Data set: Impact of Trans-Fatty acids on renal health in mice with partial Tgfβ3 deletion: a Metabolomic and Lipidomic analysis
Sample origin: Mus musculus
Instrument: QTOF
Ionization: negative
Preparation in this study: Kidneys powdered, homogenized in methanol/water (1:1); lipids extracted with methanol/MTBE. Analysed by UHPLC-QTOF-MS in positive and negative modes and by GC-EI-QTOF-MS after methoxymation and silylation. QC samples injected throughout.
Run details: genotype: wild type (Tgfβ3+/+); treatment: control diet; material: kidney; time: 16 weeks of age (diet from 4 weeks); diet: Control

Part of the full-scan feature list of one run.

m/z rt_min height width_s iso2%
171.875 29.70 1.3e3 460 -
523.778 29.71 1.4e3 643 -
466.828 29.71 1.1e3 88 -
195.948 29.71 1.0e3 17 -
164.929 29.73 2.8e3 716 -
595.966 29.73 1.1e3 43 -
330.952 29.75 1.3e3 9 -
91.022 29.75 1.1e3 32 -
328.956 29.78 3.5e3 274 -
290.933 29.78 1.1e3 21 -
692.958 29.78 9.8e2 64 -
465.918 29.78 9.6e2 87 -
99.946 29.80 2.5e3 613 -
670.029 29.80 1.2e3 284 -
589.763 29.80 1.2e3 103 -
164.837 29.80 1.2e3 76 -
552.795 29.80 9.6e2 32 -
521.991 29.81 2.0e3 187 -
521.775 29.81 1.5e3 493 -
191.001 29.81 1.3e3 96 -
451.969 29.81 1.0e3 70 -
393.895 29.81 1.0e3 78 -
224.907 29.85 1.7e3 376 -
166.923 29.85 1.2e3 82 -
233.945 29.85 1.1e3 50 -
297.901 29.85 1.1e3 89 -
188.947 29.88 1.9e3 136 -
236.928 29.88 1.2e3 25 -
148.951 29.88 1.1e3 5 -
349.904 29.88 1.1e3 10 -
211.918 29.90 2.2e3 548 -
376.950 29.91 1.3e3 71 -
1115.989 29.91 1.1e3 41 -
731.050 29.91 9.8e2 16 -
219.951 29.93 1.8e3 14 -
453.788 29.95 1.6e3 480 -
666.062 29.95 1.3e3 314 -
308.906 29.95 1.1e3 19 -
291.887 29.95 1.1e3 14 -
239.947 29.95 1.0e3 46 -
303.916 29.95 1.0e3 7 -
449.971 29.96 1.4e3 245 -
384.863 29.96 1.2e3 384 -
363.926 29.96 1.1e3 131 -
258.983 29.96 1.1e3 36 -
398.882 29.96 1.0e3 29 -
660.820 29.96 1.0e3 27 -
742.954 29.96 9.9e2 23 -
336.864 29.98 3.3e3 64 -
392.884 29.98 1.2e3 21 -
148.947 29.98 1.0e3 13 -
327.184 29.98 1.0e3 20 -
353.857 30.00 1.6e3 378 -
248.884 30.00 1.6e3 208 -
257.921 30.00 1.2e3 34 -
278.909 30.00 1.0e3 10 -
670.780 30.00 9.9e2 171 -
181.992 30.00 9.7e2 9 -
172.867 30.01 2.3e3 710 -
804.069 30.01 1.5e3 304 -
656.032 30.01 1.4e3 270 -
188.933 30.03 2.4e3 272 -
275.905 30.03 1.9e3 668 -
221.025 30.03 1.1e3 78 -
88.933 30.03 1.1e3 49 -
128.932 30.05 1.1e3 9 -
233.930 30.05 1.0e3 11 -
294.885 30.06 1.3e3 172 -
152.898 30.08 1.7e3 211 -
217.952 30.08 1.1e3 46 -
215.866 30.10 1.7e3 536 -
293.987 30.11 2.1e3 292 -
596.008 30.11 1.5e3 296 -
351.906 30.13 1.2e3 187 -
336.877 30.15 2.2e3 17 -
367.902 30.15 1.1e3 183 -
888.938 30.15 1.1e3 346 -
181.926 30.16 1.6e3 294 -
356.029 30.16 9.9e2 13 -
390.875 30.20 1.1e3 63 -
276.900 30.20 1.0e3 12 -
339.988 30.21 2.2e3 260 -
178.978 30.21 1.5e3 18 -
144.870 30.21 1.2e3 184 -
184.920 30.21 1.1e3 44 -
344.862 30.21 1.1e3 19 -
134.988 30.23 1.5e3 384 -
250.983 30.23 1.2e3 154 -
624.798 30.23 1.0e3 59 -
233.936 30.25 1.3e3 14 -
508.876 30.25 1.2e3 10 -
200.987 30.25 1.0e3 5 -
236.929 30.26 1.3e3 12 -
61.989 30.26 1.0e3 18 -
445.831 30.26 1.0e3 14 -
336.859 30.28 2.9e3 17 -
290.933 30.28 1.1e3 63 -
258.983 30.28 1.1e3 33 -
94.995 30.28 1.1e3 45 -
602.794 30.28 9.6e2 53 -
579.808 30.30 1.0e3 8 -
232.892 30.31 1.1e3 38 -
157.931 30.31 1.0e3 23 -
598.850 30.33 1.2e3 17 -
148.950 30.33 1.1e3 19 -
144.922 30.33 1.1e3 6 -
494.872 30.33 1.1e3 151 -
201.894 30.33 1.0e3 46 -
236.948 30.35 1.0e3 12 -
195.948 30.35 1.0e3 8 -
1115.989 30.35 9.8e2 25 -
370.003 30.36 2.4e3 296 -
556.813 30.36 1.0e3 33 -
128.933 30.38 1.2e3 37 -
384.863 30.38 1.1e3 44 -
523.988 30.40 1.2e3 138 -
84.939 30.40 1.1e3 19 -
465.918 30.40 1.1e3 96 -
879.088 30.40 1.1e3 201 -
312.172 30.41 1.1e3 58 -
297.828 30.41 1.0e3 26 -
328.981 30.43 1.3e3 8 -
608.806 30.43 1.2e3 498 -
57.961 30.43 1.2e3 17 -
532.020 30.45 3.4e3 303 -
604.799 30.45 1.1e3 127 -
263.866 30.46 3.4e3 693 -
255.010 30.46 2.0e3 198 -
329.959 30.46 1.3e3 90 -
257.919 30.46 1.2e3 19 -
291.883 30.46 1.1e3 41 -
56.944 30.46 1.0e3 15 -
390.878 30.48 1.0e3 10 -
470.845 30.48 9.8e2 32 -
680.057 30.50 1.6e3 318 -
321.893 30.50 1.5e3 209 -
392.883 30.50 1.4e3 139 -
329.029 30.51 2.1e3 187 -
297.901 30.51 1.3e3 120 -
88.934 30.51 1.0e3 34 -
170.911 30.51 9.7e2 56 -
216.872 30.53 1.1e3 37 -
255.939 30.53 1.1e3 66 -
731.051 30.56 1.1e3 42 -
303.913 30.56 1.1e3 15 -
394.976 30.56 9.6e2 14 -
163.925 30.58 2.4e3 757 -
366.906 30.58 2.2e3 676 -
173.909 30.58 1.1e3 28 -
470.841 30.60 1.0e3 13 -
321.896 30.60 1.0e3 20 -
530.866 30.60 1.0e3 28 -
377.946 30.60 1.0e3 50 -
310.859 30.61 1.4e3 531 -
157.931 30.61 1.2e3 36 -
622.773 30.61 1.1e3 24 -
328.980 30.63 1.4e3 5 -
119.932 30.65 1.2e3 101 -
236.948 30.65 1.2e3 34 -
681.058 30.65 1.1e3 204 -
56.944 30.65 9.8e2 17 -
336.865 30.66 2.9e3 49 -
404.854 30.66 1.4e3 44 -
295.990 30.68 1.7e3 97 -
57.961 30.68 1.3e3 40 -
116.929 30.68 1.1e3 137 -
61.989 30.68 1.1e3 11 -
954.103 30.70 1.2e3 304 -
305.914 30.70 1.1e3 60 -
195.948 30.71 1.1e3 14 -
439.889 30.73 9.8e2 17 -
166.866 30.75 1.1e3 107 -
152.979 30.75 1.1e3 11 -
301.932 30.76 1.5e3 295 -
339.878 30.76 1.3e3 10 -
878.087 30.78 1.5e3 296 -
416.848 30.78 1.0e3 43 -
150.962 30.80 2.2e3 95 -
148.951 30.80 1.2e3 8 -
455.793 30.80 1.1e3 80 -
233.938 30.81 1.1e3 17 -
278.908 30.81 1.1e3 64 -
460.000 30.83 1.7e3 162 -
340.985 30.83 1.2e3 107 -
742.954 30.83 1.0e3 22 -
355.029 30.85 2.6e3 271 -
130.888 30.86 2.8e3 686 -
1049.934 30.86 1.1e3 203 -
688.761 30.86 9.8e2 25 -
1028.123 30.86 9.8e2 26 -
374.955 30.88 2.4e3 271 -
398.911 30.90 9.8e2 6 -
340.204 30.90 9.6e2 9 -
303.913 30.91 1.1e3 14 -
148.954 30.91 9.6e2 6 -
56.964 30.95 9.9e2 20 -
297.827 30.95 9.6e2 7 -
606.038 30.96 2.3e3 310 -
219.951 30.96 1.9e3 53 -
353.859 30.96 1.3e3 19 -
233.946 30.96 1.1e3 8 -
170.912 30.96 9.9e2 4 -
152.901 30.98 1.2e3 13 -
404.859 30.98 1.1e3 25 -
216.872 30.98 1.0e3 31 -
447.973 31.00 2.6e3 243 -
205.985 31.00 1.0e3 28 -
458.862 31.01 1.2e3 83 -
312.172 31.01 1.1e3 47 -
217.952 31.01 1.0e3 29 -
267.934 31.03 1.2e3 68 -
480.880 31.05 1.4e3 368 -
121.029 31.05 1.4e3 37 -
439.890 31.06 1.0e3 10 -
173.909 31.06 9.8e2 12 -
232.891 31.08 1.1e3 12 -
295.992 31.10 1.6e3 16 -
511.822 31.10 1.3e3 257 -
336.865 31.11 2.8e3 9 -
421.840 31.11 1.7e3 661 -
489.827 31.11 1.2e3 201 -
407.862 31.11 1.0e3 16 -
688.762 31.11 9.6e2 29 -
376.949 31.13 1.4e3 24 -
880.084 31.13 1.3e3 309 -
444.013 31.13 1.1e3 88 -
530.866 31.13 1.1e3 31 -
451.969 31.15 1.1e3 82 -
299.935 31.16 3.1e3 300 -
123.005 31.16 1.5e3 257 -
340.985 31.16 1.2e3 61 -
291.885 31.16 1.2e3 8 -
233.945 31.16 1.1e3 5 -
194.951 31.16 1.0e3 31 -
470.842 31.16 9.7e2 50 -
236.928 31.18 1.3e3 48 -
178.978 31.20 1.3e3 44 -
552.795 31.20 1.2e3 98 -
336.860 31.21 2.9e3 5 -
308.906 31.21 1.1e3 71 -
166.923 31.25 1.3e3 77 -
178.992 31.25 1.0e3 9 -
740.080 31.26 1.3e3 343 -
754.076 31.26 1.3e3 368 -
604.798 31.26 1.0e3 54 -
303.861 31.26 1.0e3 48 -
318.891 31.26 9.7e2 10 -
418.848 31.26 9.6e2 47 -
191.950 31.28 3.0e3 118 -
265.971 31.28 2.0e3 338 -
607.039 31.28 1.3e3 308 -
404.856 31.28 1.2e3 44 -
290.933 31.28 1.2e3 6 -
291.886 31.28 1.0e3 18 -
157.931 31.28 9.9e2 25 -
480.816 31.30 1.3e3 118 -
148.952 31.31 1.1e3 5 -
233.941 31.31 1.0e3 12 -
452.850 31.33 9.7e2 15 -
180.916 31.35 2.0e3 17 -
164.837 31.35 1.2e3 44 -
276.899 31.35 1.2e3 62 -
311.961 31.35 9.9e2 29 -
97.946 31.36 1.0e3 7 -
203.891 31.36 9.7e2 15 -
488.830 31.38 2.0e3 712 -
117.936 31.38 1.3e3 195 -
291.883 31.38 1.1e3 20 -
278.908 31.38 1.0e3 64 -
118.980 31.41 2.3e3 702 -
94.995 31.41 1.2e3 60 -
384.863 31.41 1.1e3 53 -
788.946 31.41 9.8e2 112 -
170.871 31.43 2.1e3 514 -
353.857 31.45 1.5e3 62 -
218.985 31.45 1.3e3 56 -
412.894 31.45 9.7e2 34 -
952.106 31.46 1.4e3 307 -
141.888 31.46 1.1e3 54 -
670.780 31.46 1.1e3 32 -
550.973 31.46 1.1e3 32 -
326.876 31.46 1.0e3 13 -
250.983 31.48 1.3e3 53 -
134.988 31.48 1.2e3 78 -
306.860 31.48 1.1e3 49 -
233.930 31.48 1.0e3 7 -
589.762 31.48 9.9e2 56 -
523.778 31.50 1.3e3 44 -
294.885 31.50 1.2e3 36 -
88.934 31.50 1.0e3 41 -
489.828 31.51 1.3e3 44 -
162.933 31.51 1.2e3 92 -
216.872 31.51 1.1e3 8 -
297.827 31.51 1.0e3 47 -
336.865 31.53 3.1e3 15 -
138.907 31.55 2.4e3 492 -
888.116 31.55 1.3e3 350 -
137.873 31.55 1.0e3 25 -
276.897 31.56 1.2e3 8 -
233.946 31.56 1.2e3 19 -
196.921 31.56 1.1e3 14 -
390.878 31.56 1.1e3 20 -
105.014 31.58 1.4e3 75 -
239.947 31.58 1.0e3 26 -
166.994 31.60 3.2e3 266 -
188.933 31.60 2.1e3 49 -
814.098 31.60 1.3e3 373 -
494.872 31.61 1.2e3 55 -
236.929 31.63 1.4e3 76 -
181.926 31.63 1.4e3 59 -
178.978 31.63 1.3e3 6 -
236.947 31.63 1.1e3 25 -
254.936 31.65 3.4e3 298 -
533.020 31.65 1.6e3 276 -
595.965 31.65 1.1e3 28 -
84.940 31.65 1.0e3 7 -
191.001 31.66 1.2e3 102 -
218.982 31.66 1.2e3 8 -
376.949 31.66 1.1e3 16 -
805.069 31.66 1.1e3 61 -
170.912 31.66 1.0e3 22 -
258.983 31.66 1.0e3 71 -
204.891 31.66 1.0e3 52 -
290.933 31.66 9.7e2 23 -
688.761 31.66 9.7e2 25 -
209.927 31.68 2.1e3 514 -
148.952 31.68 1.2e3 22 -
556.814 31.68 1.1e3 37 -
276.901 31.68 9.7e2 9 -
56.964 31.70 1.1e3 21 -
310.964 31.71 1.6e3 311 -
219.951 31.71 1.5e3 10 -
119.932 31.71 1.3e3 84 -
203.889 31.71 1.1e3 16 -
303.861 31.71 1.0e3 35 -
137.873 31.71 9.8e2 15 -
482.814 31.73 1.7e3 663 -
618.782 31.73 1.3e3 169 -
328.844 31.73 1.1e3 22 -
291.887 31.73 1.1e3 10 -
394.976 31.73 1.1e3 36 -
305.915 31.73 1.0e3 50 -
181.992 31.73 9.7e2 32 -
413.003 31.75 1.1e3 10 -
61.989 31.75 1.0e3 11 -
365.890 31.76 1.3e3 68 -
225.026 31.76 1.2e3 32 -
573.789 31.76 1.1e3 33 -
236.948 31.76 1.1e3 19 -
180.915 31.78 2.2e3 9 -
342.843 31.78 1.3e3 9 -
416.847 31.78 1.1e3 41 -
443.830 31.80 2.8e3 723 -
151.892 31.80 1.3e3 9 -
367.903 31.80 1.1e3 96 -
312.172 31.80 9.9e2 21 -
267.935 31.80 9.7e2 16 -
255.939 31.81 1.2e3 74 -
329.958 31.81 1.1e3 80 -
229.917 31.83 1.1e3 37 -
466.828 31.83 1.0e3 26 -
806.065 31.85 1.3e3 301 -
328.982 31.85 1.0e3 30 -
962.135 31.85 1.0e3 39 -
523.988 31.85 9.6e2 27 -
305.862 31.86 1.9e3 30 -
426.891 31.86 9.7e2 5 -
592.834 31.88 1.2e3 185 -
296.991 31.90 1.1e3 52 -
184.920 31.90 9.9e2 62 -
306.861 31.90 9.6e2 6 -
140.995 31.91 1.1e3 106 -
800.117 31.93 1.0e3 36 -
91.022 31.95 1.1e3 134 -
152.900 31.96 1.2e3 29 -
404.854 31.96 9.8e2 10 -
446.905 32.00 1.1e3 86 -
258.982 32.01 1.1e3 31 -
371.900 32.03 1.2e3 50 -
191.950 32.05 1.6e3 7 -
254.934 32.05 1.1e3 6 -
828.094 32.06 1.0e3 63 -
474.192 32.06 1.0e3 41 -
143.938 32.08 2.1e3 146 -
336.877 32.08 1.6e3 9 -
452.921 32.10 1.8e3 33 -
1036.153 32.10 9.8e2 28 -
316.948 32.11 3.6e3 43 -
439.889 32.11 1.5e3 56 -
460.213 32.11 9.6e2 49 -
233.931 32.16 1.5e3 18 -
520.909 32.16 1.5e3 50 -
233.944 32.16 1.3e3 45 -
507.873 32.16 9.7e2 23 -
250.145 32.18 1.1e3 45 -
466.874 32.18 1.0e3 32 -
384.935 32.20 2.0e3 46 -
666.837 32.21 1.4e3 43 -
656.883 32.21 1.1e3 37 -
136.894 32.21 1.1e3 22 -
